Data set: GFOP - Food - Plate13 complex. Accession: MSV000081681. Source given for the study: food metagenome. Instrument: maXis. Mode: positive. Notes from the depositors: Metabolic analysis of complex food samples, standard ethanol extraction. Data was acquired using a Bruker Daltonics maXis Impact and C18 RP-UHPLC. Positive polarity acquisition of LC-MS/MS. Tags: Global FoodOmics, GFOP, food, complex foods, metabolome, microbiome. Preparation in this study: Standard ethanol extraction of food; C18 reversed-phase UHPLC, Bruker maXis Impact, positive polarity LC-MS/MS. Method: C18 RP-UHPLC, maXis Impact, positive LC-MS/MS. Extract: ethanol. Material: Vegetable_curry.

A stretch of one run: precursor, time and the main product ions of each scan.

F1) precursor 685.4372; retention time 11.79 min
685.4371 100

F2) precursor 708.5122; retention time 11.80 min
607.3928 100
551.3290 88
663.4551 86
495.2664 62
664.4587 46
608.3970 42
552.3315 31
496.2680 20
665.4634 9
609.3980 8
439.2062 8
553.3340 5
708.5097 4
440.2081 3

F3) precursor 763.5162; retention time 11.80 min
101.0710 100
164.0078 26
621.4855 22
599.5061 12
719.4641 12
763.5103 11
120.9668 9
622.4926 7
600.5072 6
720.4703 6
102.0724 4

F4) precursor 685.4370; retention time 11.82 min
685.4368 100
609.3990 1

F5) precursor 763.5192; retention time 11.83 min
101.0712 100
164.0076 41
621.4854 32
719.4607 20
599.5049 18
120.9655 13
622.4894 10
600.5060 8
720.4659 6
102.0728 6
439.2222 6
623.4980 4

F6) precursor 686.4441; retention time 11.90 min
686.4489 100
670.7816 5
671.1250 4
671.4493 4
467.4023 3
475.2877 3
533.3312 3

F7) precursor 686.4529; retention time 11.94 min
686.4504 100
685.4384 87
686.7899 82
686.1188 68

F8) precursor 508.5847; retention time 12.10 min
508.5815 100
506.5608 3

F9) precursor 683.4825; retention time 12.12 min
615.4969 100
616.5015 52
617.5032 8

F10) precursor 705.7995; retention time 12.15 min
705.8007 100
641.5128 47
642.5116 15
703.4764 10
703.5562 9
649.4215 7
365.2237 5
423.7657 5

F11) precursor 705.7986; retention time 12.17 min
705.7998 100
641.5087 14
703.5418 8
690.4641 8
690.1237 7
703.4863 7
539.3514 6
533.3394 6

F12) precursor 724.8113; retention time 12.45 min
724.8111 100
685.4329 13
709.4743 9
561.4903 9
686.4390 8

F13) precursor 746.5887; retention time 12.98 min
678.5994 100
679.6052 34
744.8399 11
680.6031 7
744.4930 4
681.6038 4
